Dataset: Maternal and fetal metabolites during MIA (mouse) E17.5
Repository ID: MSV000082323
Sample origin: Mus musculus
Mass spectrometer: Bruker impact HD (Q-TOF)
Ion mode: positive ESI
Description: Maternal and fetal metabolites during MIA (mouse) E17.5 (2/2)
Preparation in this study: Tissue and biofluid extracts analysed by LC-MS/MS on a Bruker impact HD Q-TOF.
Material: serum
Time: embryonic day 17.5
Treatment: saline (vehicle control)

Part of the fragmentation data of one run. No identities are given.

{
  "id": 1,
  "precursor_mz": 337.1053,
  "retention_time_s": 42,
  "x": [114.9321,164.9188,191.0508,195.9389,211.0076,226.9933,244.8550,258.8570,267.8794,285.9441,295.2315,297.0052,311.9037,320.8514,335.1761,337.1050],
  "y": [51,46,41,59,54,46,51,36,41,107,64,49,36,64,133,999]
}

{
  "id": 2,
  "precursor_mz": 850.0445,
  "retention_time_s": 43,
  "x": [129.0547,175.9925,245.9386,319.9359,328.9632,356.8297,371.9434,436.9463,503.9421,563.9567,581.8298,675.9832,685.8688,807.9156,807.9984,808.9998,814.5471,850.0477],
  "y": [76,91,73,73,82,103,97,67,76,103,106,82,79,160,999,145,100,227]
}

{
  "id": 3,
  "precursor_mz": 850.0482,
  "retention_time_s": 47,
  "x": [238.9767,319.9297,335.2021,348.9778,441.4344,471.9497,498.8223,563.9661,634.2823,675.9803,676.9884,688.8184,707.4343,807.8861,808.0047,808.9703,809.0082,850.0474],
  "y": [59,97,82,64,69,62,67,67,89,166,69,67,69,77,999,94,72,263]
}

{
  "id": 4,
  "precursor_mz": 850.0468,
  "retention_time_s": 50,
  "x": [225.8584,247.9280,304.8385,359.9500,517.9667,533.5574,534.6766,541.2916,581.8348,591.8459,595.0006,628.5266,632.9297,675.9835,728.7000,808.0007,808.2715,809.0012],
  "y": [158,141,158,145,128,97,132,97,110,97,141,123,106,308,119,999,224,343]
}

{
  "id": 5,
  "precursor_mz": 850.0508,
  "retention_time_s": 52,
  "x": [160.9635,214.9117,299.9499,315.9410,364.8965,431.9356,440.9878,520.7778,554.0005,558.8372,644.9102,675.9820,681.1862,718.4441,789.7057,808.0060,809.0272,850.0543],
  "y": [108,108,124,149,182,124,104,133,120,120,104,253,108,108,124,999,257,580]
}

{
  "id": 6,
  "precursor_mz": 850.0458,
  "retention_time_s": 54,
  "x": [149.9471,170.9929,316.8651,359.0331,399.8054,544.9678,553.7585,554.0452,655.9718,675.9739,747.4483,750.8766,804.2789,808.0013,808.0745,809.0063,810.0458,850.0568],
  "y": [139,121,102,121,112,144,107,121,107,256,107,149,125,999,116,311,112,827]
}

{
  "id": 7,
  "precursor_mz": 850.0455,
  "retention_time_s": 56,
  "x": [173.0840,245.9349,254.9812,299.9340,338.9326,359.0053,434.7122,563.9629,584.8372,657.9656,675.9755,677.9965,710.8870,787.9615,807.9976,808.2271,808.9963,850.0450],
  "y": [64,59,89,64,71,69,79,101,59,66,145,59,69,64,999,69,246,258]
}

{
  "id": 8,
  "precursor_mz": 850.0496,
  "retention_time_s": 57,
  "x": [129.0527,236.9600,247.9357,250.9135,470.9611,483.8166,563.9725,566.9375,596.7589,614.9760,626.4865,655.9801,675.9647,677.9813,723.8010,734.6849,807.9957,850.0424],
  "y": [118,109,95,142,151,109,204,118,99,123,99,156,123,99,156,109,999,573]
}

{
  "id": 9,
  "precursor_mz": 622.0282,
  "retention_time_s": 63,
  "x": [149.8559,165.8882,192.8763,241.9407,243.9472,286.8564,332.9373,373.9686,393.9707,395.9550,475.9883,477.9970,488.3893,496.0053,540.0103,541.0054,599.3295,622.0298],
  "y": [62,60,55,68,44,41,51,44,49,44,67,43,70,46,108,47,49,999]
}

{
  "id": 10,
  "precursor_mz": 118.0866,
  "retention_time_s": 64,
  "x": [108.0362,118.0857],
  "y": [58,999]
}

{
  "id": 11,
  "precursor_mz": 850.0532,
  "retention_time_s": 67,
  "x": [245.9398,347.0941,498.9028,510.8607,551.4291,563.9722,570.9807,583.7208,586.9633,650.9196,673.8494,675.9749,728.3103,807.8729,808.0016,808.4427,809.0009,813.3882],
  "y": [156,99,114,111,95,126,103,95,111,103,114,103,99,187,999,133,255,95]
}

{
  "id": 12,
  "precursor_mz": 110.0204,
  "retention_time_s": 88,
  "x": [79.0184,82.0304,86.0101,87.0042,95.0125,96.0088,99.0110,108.0190],
  "y": [342,323,276,999,266,514,342,304]
}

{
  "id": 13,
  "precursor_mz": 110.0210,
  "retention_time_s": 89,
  "x": [77.9998,87.0048,90.9508,96.0088,99.0141,99.9528,105.0167,108.0205],
  "y": [508,999,138,490,497,108,377,221]
}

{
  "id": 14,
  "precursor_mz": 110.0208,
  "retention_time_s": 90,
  "x": [77.9963,86.0065,87.0051,96.0094,98.0135,99.0140,102.0358,105.0169],
  "y": [150,183,999,588,139,355,61,161]
}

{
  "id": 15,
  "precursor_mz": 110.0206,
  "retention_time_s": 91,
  "x": [78.0007,86.0080,87.0037,88.0044,96.0094,98.0136,98.9882,99.0149,100.0109,105.0159,106.0204,107.0172],
  "y": [145,325,999,116,791,262,189,441,126,145,145,116]
}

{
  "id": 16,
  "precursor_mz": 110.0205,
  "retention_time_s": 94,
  "x": [86.0075,87.0051,88.0090,96.0084,99.0100,110.0237],
  "y": [94,999,242,575,103,103]
}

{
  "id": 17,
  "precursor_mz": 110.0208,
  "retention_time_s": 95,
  "x": [78.0024,86.0084,87.0031,96.0101,98.9453,99.0109,110.0194],
  "y": [318,256,960,991,155,999,194]
}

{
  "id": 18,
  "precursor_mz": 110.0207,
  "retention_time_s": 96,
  "x": [86.9563,87.0046,95.0102,96.0107,99.0129,110.0223],
  "y": [90,999,140,317,456,94]
}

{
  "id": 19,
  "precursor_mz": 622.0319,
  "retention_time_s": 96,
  "x": [115.0617,186.9646,189.0720,205.1009,212.9185,222.9185,260.0412,290.9264,294.9910,320.9530,393.9703,411.9837,442.9525,450.5058,540.0063,551.8646,558.0189,622.0322],
  "y": [48,78,85,86,50,50,50,76,48,53,143,61,57,52,95,66,91,999]
}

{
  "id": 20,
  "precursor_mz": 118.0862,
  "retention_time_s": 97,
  "x": [116.9688,117.0561,117.9589,118.0661,118.0872,118.1208],
  "y": [56,181,62,449,999,62]
}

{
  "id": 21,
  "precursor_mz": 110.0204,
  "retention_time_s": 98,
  "x": [86.0059,87.0044,90.9496,95.0051,96.0100,98.0179,98.1040,99.0134,105.1457,106.0166,108.0214],
  "y": [64,918,122,73,999,99,41,146,32,55,102]
}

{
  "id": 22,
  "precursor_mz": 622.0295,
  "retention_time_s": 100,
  "x": [132.0456,191.1201,232.9205,245.9369,247.9325,263.9542,267.9451,269.9358,274.9362,289.9564,329.2018,331.9529,334.0707,472.9273,477.9878,516.0164,530.9851,622.0299],
  "y": [70,47,76,81,44,48,42,73,121,42,44,100,48,50,89,51,59,999]
}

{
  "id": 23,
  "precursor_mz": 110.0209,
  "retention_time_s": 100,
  "x": [87.0056,87.0882,90.0329,95.0120,96.0099,97.9976,99.0129,100.0162,105.0134],
  "y": [901,57,75,222,999,109,283,90,132]
}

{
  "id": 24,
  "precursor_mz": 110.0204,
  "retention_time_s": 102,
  "x": [78.0018,87.0049,95.0118,96.0101,99.0138,103.9764,103.9957,105.0148],
  "y": [78,999,78,588,322,76,115,50]
}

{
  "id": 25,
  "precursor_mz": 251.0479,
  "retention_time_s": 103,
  "x": [113.1297,119.0884,121.0458,147.0266,147.0552,156.0408,171.0558,176.0622,177.0476,190.9094,196.9583,229.0766,230.8190,231.2482,246.0609,247.0822,251.0488],
  "y": [126,144,77,85,274,122,85,112,117,50,158,95,103,72,85,95,999]
}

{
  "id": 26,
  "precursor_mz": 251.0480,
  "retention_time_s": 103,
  "x": [84.0695,86.9900,88.0384,135.0018,136.0772,143.0722,147.0567,164.0111,165.0216,178.0339,188.9760,190.0743,207.1260,226.9494,240.0000,244.9647,246.0661,251.0501],
  "y": [102,142,129,102,107,209,524,107,124,169,107,133,151,84,75,98,71,999]
}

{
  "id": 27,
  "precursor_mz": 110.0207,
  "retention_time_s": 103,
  "x": [78.0007,78.0855,86.0027,87.0052,96.0095,99.0149,100.0133,105.0150],
  "y": [323,133,86,999,765,234,86,43]
}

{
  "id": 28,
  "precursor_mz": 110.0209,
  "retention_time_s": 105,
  "x": [77.9997,86.0082,87.0044,96.0097,98.0364,99.0124,105.0171,110.0208],
  "y": [121,80,999,909,118,194,86,131]
}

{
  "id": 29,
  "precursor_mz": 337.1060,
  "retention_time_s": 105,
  "x": [85.0238,105.0352,148.1213,159.0319,162.0557,202.0961,209.9723,213.0482,218.8578,233.0405,242.0212,248.1001,268.9485,271.0341,287.9848,306.9950,311.0707,337.1042],
  "y": [75,131,52,78,386,52,96,78,81,105,75,78,58,70,78,64,75,999]
}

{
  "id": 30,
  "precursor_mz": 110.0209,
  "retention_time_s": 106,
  "x": [86.0075,87.0026,87.1115,96.0102,99.0139,108.0207],
  "y": [297,559,196,999,910,202]
}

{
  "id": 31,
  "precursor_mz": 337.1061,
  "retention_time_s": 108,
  "x": [123.0816,147.9698,188.0714,214.8644,245.9633,259.0552,265.9871,270.9467,280.1141,294.9923,331.2139,335.1422,337.1053],
  "y": [96,109,62,56,68,62,53,53,68,59,68,84,999]
}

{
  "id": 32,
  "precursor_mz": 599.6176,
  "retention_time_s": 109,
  "x": [84.0428,86.0960,120.0785,129.1041,175.1247,189.0843,217.0803,331.1655,387.7022,445.2585,498.2179,568.7584,569.2664,574.2972,575.3019,593.6147,593.9374,599.6141],
  "y": [112,124,151,126,155,213,201,99,124,391,118,110,134,120,151,101,124,999]
}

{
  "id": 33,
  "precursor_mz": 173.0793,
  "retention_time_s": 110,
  "x": [90.9035,125.9863,128.0204,128.0486,129.0203,131.9296,136.0552,138.9720,148.9817,149.9397,150.0130,150.9623,151.9326,153.9549,156.9840,165.0125,168.0207,173.0801],
  "y": [87,106,115,138,83,285,143,78,134,465,916,83,83,97,143,120,106,999]
}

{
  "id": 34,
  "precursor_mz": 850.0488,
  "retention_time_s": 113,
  "x": [319.9339,348.9761,386.0787,529.3719,535.3234,608.2264,654.4462,675.9816,676.0198,676.9937,708.0040,718.8170,778.9927,807.9935,809.0027,821.8485,847.1736,850.0561],
  "y": [90,110,134,90,121,155,114,141,114,134,103,93,96,999,155,127,93,172]
}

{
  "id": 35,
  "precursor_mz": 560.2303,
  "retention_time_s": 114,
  "x": [102.8790,129.0978,153.0738,171.0783,189.0871,209.0604,217.0829,261.0343,339.8912,359.1018,392.1203,406.1320,412.1674,445.6828,488.5768,530.7155,547.6713,560.2317],
  "y": [66,120,88,139,145,79,160,107,71,68,73,75,81,77,107,81,92,999]
}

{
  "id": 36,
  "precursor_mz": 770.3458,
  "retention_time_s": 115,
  "x": [132.9868,173.0990,175.1095,189.0874,198.0894,227.0708,244.0947,255.1068,334.1330,346.1239,351.1585,382.1783,403.4825,434.2088,503.2772,602.4085,689.9113,770.3524],
  "y": [107,136,161,172,172,115,118,122,125,118,107,104,190,125,122,140,111,999]
}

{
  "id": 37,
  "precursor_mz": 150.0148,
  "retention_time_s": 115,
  "x": [84.9587,107.0843,127.0349,128.0199,131.9297,132.0047,150.0138],
  "y": [116,97,140,101,116,116,999]
}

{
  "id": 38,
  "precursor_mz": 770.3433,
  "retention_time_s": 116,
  "x": [87.1029,129.0756,175.1040,213.1251,229.0853,244.1253,280.1284,319.1585,400.1846,411.1850,430.2009,532.1906,536.0260,626.8088,694.4652,726.5377,761.3402,770.3484],
  "y": [231,299,788,204,245,415,204,197,224,204,211,211,224,204,231,211,313,999]
}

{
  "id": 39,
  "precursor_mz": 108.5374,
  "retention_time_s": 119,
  "x": [87.0037,88.0102,95.9565,96.0091,99.0128],
  "y": [858,293,222,999,394]
}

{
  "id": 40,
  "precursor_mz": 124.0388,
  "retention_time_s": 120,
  "x": [80.0483,84.9623,97.0061,113.9635,120.0353,121.0240,124.0414],
  "y": [86,59,59,93,97,93,999]
}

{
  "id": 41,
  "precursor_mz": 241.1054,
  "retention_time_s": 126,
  "x": [136.0847,167.9647,179.0844,181.0878,198.9648,210.9922,222.9745,225.1491,230.9685,241.1059],
  "y": [79,96,72,117,106,48,151,79,89,999]
}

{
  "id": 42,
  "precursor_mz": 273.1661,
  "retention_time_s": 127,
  "x": [113.0968,132.9224,156.8916,164.9467,175.1172,194.0075,210.9524,212.9808,235.9977,255.0568,263.8672,266.9173,268.0486],
  "y": [827,628,400,571,999,942,599,685,514,542,457,742,628]
}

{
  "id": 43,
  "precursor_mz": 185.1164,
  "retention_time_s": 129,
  "x": [103.9289,116.9774,117.9789,127.0944,136.9523,142.9723,145.0961,147.0815,155.0170,161.1800,161.9676,161.9948,163.1146,164.1301,173.0224,179.0143,181.1142,185.1165],
  "y": [109,147,102,90,90,98,109,113,121,106,185,106,181,140,90,143,113,999]
}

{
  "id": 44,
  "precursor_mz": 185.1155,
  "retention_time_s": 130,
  "x": [98.9776,103.0538,115.9605,124.0347,127.9749,135.9938,145.1095,146.8658,147.9830,159.9910,160.9448,161.9726,163.1152,163.9419,178.9706,181.1238,181.9366,185.1156],
  "y": [73,59,62,73,75,62,89,59,78,73,89,121,399,92,83,151,65,999]
}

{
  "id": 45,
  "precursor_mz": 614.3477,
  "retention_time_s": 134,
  "x": [86.0992,132.0977,159.0905,172.0727,225.1724,242.1967,245.1909,253.1693,492.2541,535.3175,548.8048,549.3022,550.3120,569.3523,605.3391,605.8367,606.3380,614.3450],
  "y": [304,172,155,120,155,152,220,139,334,130,465,225,138,148,134,382,157,999]
}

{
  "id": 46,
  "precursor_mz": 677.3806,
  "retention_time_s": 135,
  "x": [87.0445,89.0625,106.9761,133.0813,177.1153,185.1706,331.1881,371.2379,382.7287,437.2340,533.9855,666.3662,666.8683,668.9764,674.3569,674.8896,675.8674,677.3817],
  "y": [260,122,110,147,125,110,182,122,144,119,163,182,147,110,326,526,132,999]
}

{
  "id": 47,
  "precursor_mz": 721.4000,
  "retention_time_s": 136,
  "x": [89.0593,90.0640,133.0845,321.1189,327.2018,349.1768,393.2191,553.8933,696.3566,710.4019,710.8990,711.4166,712.4110,718.3835,718.8273,718.9088,719.4198,721.3968],
  "y": [138,60,204,55,77,59,56,55,67,288,62,62,62,270,58,532,504,999]
}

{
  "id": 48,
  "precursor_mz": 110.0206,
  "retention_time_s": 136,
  "x": [77.9992,87.0061,90.0231,96.0089,97.0085,98.0110,99.0141,105.0136,107.0310,108.0191],
  "y": [185,999,108,526,203,126,425,197,150,191]
}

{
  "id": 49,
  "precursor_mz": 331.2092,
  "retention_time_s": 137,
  "x": [135.0074,149.0599,170.8167,208.0269,224.0607,240.9936,242.9295,266.9715,273.9602,275.0052,284.8849,287.9841,291.0383,294.2080,295.9796,329.1557,329.1916,331.2119],
  "y": [70,129,43,61,43,52,61,57,74,65,47,47,43,50,49,74,235,999]
}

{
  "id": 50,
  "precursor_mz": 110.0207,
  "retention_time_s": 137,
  "x": [87.0042,96.0103,97.0290,98.0101,99.0116,106.0184],
  "y": [923,999,182,176,547,157]
}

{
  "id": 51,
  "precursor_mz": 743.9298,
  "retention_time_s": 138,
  "x": [87.0441,133.0845,157.0866,177.1136,185.0899,299.1385,349.1813,406.0067,415.3638,568.0035,636.3575,647.0814,732.9150,740.3840,740.9091,741.3977,741.4396,742.4291],
  "y": [404,511,252,534,427,298,275,259,305,252,366,282,313,442,999,450,419,298]
}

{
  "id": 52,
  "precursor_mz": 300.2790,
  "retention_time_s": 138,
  "x": [106.0390,137.0962,140.1427,141.1494,173.9544,184.1265,191.0109,198.9843,210.9545,215.1424,229.0689,235.1689,246.0433,251.0095,257.9359,259.1696,275.2022,300.2780],
  "y": [35,40,151,46,48,38,54,42,46,35,35,35,92,38,41,48,53,999]
}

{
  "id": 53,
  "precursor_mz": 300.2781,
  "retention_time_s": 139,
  "x": [116.9875,123.1167,130.0636,140.1436,160.0032,220.0592,230.0655,234.8944,235.1657,250.0609,254.1048,256.0309,263.7347,269.9888,275.0129,275.1969,279.0304,300.2800],
  "y": [38,46,38,55,68,65,44,44,44,53,49,47,80,41,56,86,58,999]
}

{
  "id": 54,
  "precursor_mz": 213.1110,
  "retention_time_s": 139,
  "x": [102.9584,118.9471,119.0353,137.0488,140.9837,147.9450,152.9947,164.0177,172.9585,185.0158,195.1330,213.1093],
  "y": [68,94,94,65,82,62,32,79,159,97,68,999]
}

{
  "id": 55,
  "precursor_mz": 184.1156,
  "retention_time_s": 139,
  "x": [77.0043,81.0723,92.8979,97.9712,108.9592,113.9658,117.9823,125.1009,141.9351,141.9636,142.0494,159.9715,161.1005,163.1165,174.9731,177.9791,181.0197,184.1164],
  "y": [86,159,172,261,92,146,86,105,95,207,95,999,363,420,108,124,108,633]
}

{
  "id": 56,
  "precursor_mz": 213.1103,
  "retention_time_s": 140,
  "x": [84.0430,84.9590,117.0925,125.9871,132.9425,143.9950,149.9432,150.0645,162.0058,169.0775,172.9571,173.0194,173.9477,184.0405,191.0132,192.0188,200.8598,213.1096],
  "y": [55,64,103,197,111,128,97,72,67,64,72,64,75,89,94,69,130,999]
}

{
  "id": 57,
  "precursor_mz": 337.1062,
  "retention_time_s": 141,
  "x": [84.9655,142.9608,158.8186,164.9889,167.1034,171.0056,181.0084,183.0192,203.0867,210.9858,217.1038,233.1476,253.0158,267.8803,276.0818,290.9323,311.9842,337.1046],
  "y": [144,88,124,96,84,64,76,76,64,140,100,112,104,112,80,152,84,999]
}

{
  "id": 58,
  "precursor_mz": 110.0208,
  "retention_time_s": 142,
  "x": [77.9973,86.0082,86.8633,87.0047,96.0096,99.0145,105.0144],
  "y": [81,102,78,999,392,153,69]
}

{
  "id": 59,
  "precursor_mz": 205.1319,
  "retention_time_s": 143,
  "x": [111.0867,117.9361,129.0553,131.0020,134.9994,159.0521,170.0574,178.1333,185.0241,193.0263,202.0386,205.1339],
  "y": [43,76,87,79,90,94,195,198,79,50,404,999]
}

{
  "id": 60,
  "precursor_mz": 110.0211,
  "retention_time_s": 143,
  "x": [77.9988,79.0555,87.0053,90.9483,96.0120,97.0123,99.0145,99.9449,101.9644,107.0190],
  "y": [73,143,999,243,340,147,147,66,50,127]
}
